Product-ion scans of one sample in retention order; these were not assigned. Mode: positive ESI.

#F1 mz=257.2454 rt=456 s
mz,intensity
223.2122,34
220.2126,37
205.1685,39
187.1671,41
183.0939,38
167.1425,89
153.1350,74
109.0947,77
103.0729,68
97.0936,51
97.0572,41
95.0845,57
89.0569,100
83.0465,45

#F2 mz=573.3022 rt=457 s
mz,intensity
573.3071,100
511.3846,10
494.4142,11
494.3960,12
493.4143,43
493.3724,39
283.1631,16
221.1355,11
195.1252,9
168.1095,8
133.0820,14
123.1191,13
121.0593,8
97.1012,9

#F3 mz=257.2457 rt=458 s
mz,intensity
237.2173,44
219.2146,46
187.1608,65
135.1106,58
125.1307,42
121.1041,51
117.0876,48
109.1031,44
103.0731,91
101.0614,48
95.0894,100
91.0526,54
89.0592,79
83.0802,41

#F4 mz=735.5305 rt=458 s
mz,intensity
733.4172,84
673.4464,66
617.3190,100
516.4023,67
437.1817,73
397.2802,66
345.2292,75
313.0161,66
283.1940,72
282.2458,78
253.0877,92
241.1133,71
209.1517,71
160.0390,77

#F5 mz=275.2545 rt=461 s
mz,intensity
259.2488,12
258.2509,32
257.2517,100
257.2280,49
257.1180,6
246.1616,8
245.1198,11
173.1305,7
165.0832,9
163.1339,15
149.0897,10
135.0721,10
101.0568,11
89.0560,9

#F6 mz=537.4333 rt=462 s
mz,intensity
537.4272,100
343.3144,22
327.1970,62
300.3007,9
299.2915,22
283.1775,10
239.1468,8
221.1337,24
211.2438,8
211.2232,7
177.1115,64
133.0790,48
89.0563,20
85.1006,8

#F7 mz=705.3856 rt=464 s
mz,intensity
703.4697,33
702.4697,100
701.4722,49
627.4677,9
626.4801,10
625.4640,16
586.4360,13
585.4233,56
377.2925,7
377.1328,6
260.0750,7
239.0750,8
221.1357,6
177.1087,7

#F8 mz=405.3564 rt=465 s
mz,intensity
299.2816,5
287.1854,4
211.2349,4
197.1199,4
196.1187,7
195.1174,100
194.9908,4
177.1078,20
156.1784,5
133.0821,19
99.1154,6
98.1041,4
97.1003,3
89.0566,19

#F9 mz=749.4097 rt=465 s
mz,intensity
747.4991,32
747.4661,42
746.5379,49
746.4905,40
745.5181,28
630.4675,41
629.4465,100
445.1755,24
421.3036,41
421.2762,35
409.2010,24
357.2871,26
287.1610,25
165.0876,24

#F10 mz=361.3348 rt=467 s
mz,intensity
359.2485,18
342.2903,8
341.3017,25
267.2601,20
211.2404,10
193.1247,8
155.1729,9
152.0929,17
151.0918,100
133.0802,31
109.0973,9
107.0542,8
97.0992,13
89.0581,39

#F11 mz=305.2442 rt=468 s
mz,intensity
305.2406,100
303.2164,1
303.1020,1
283.1165,1
265.2573,1
261.2111,1
259.2379,2
259.0582,1
249.1417,2
245.1942,1
190.1631,1
149.1336,1
127.1084,1
111.0789,2

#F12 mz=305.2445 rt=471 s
mz,intensity
305.2411,100
303.2025,9
285.2428,11
285.2132,9
272.2717,4
271.0927,13
251.1709,11
217.1889,9
163.1400,13
125.0214,10
111.0785,10
107.0686,4

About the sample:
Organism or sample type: Homo sapiens
Acquired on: maXis
Preparation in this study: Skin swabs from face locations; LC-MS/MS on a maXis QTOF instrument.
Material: facial skin swab
Treatment: no cleanser (washout, water only)
Time: end of washout, week 4
Project: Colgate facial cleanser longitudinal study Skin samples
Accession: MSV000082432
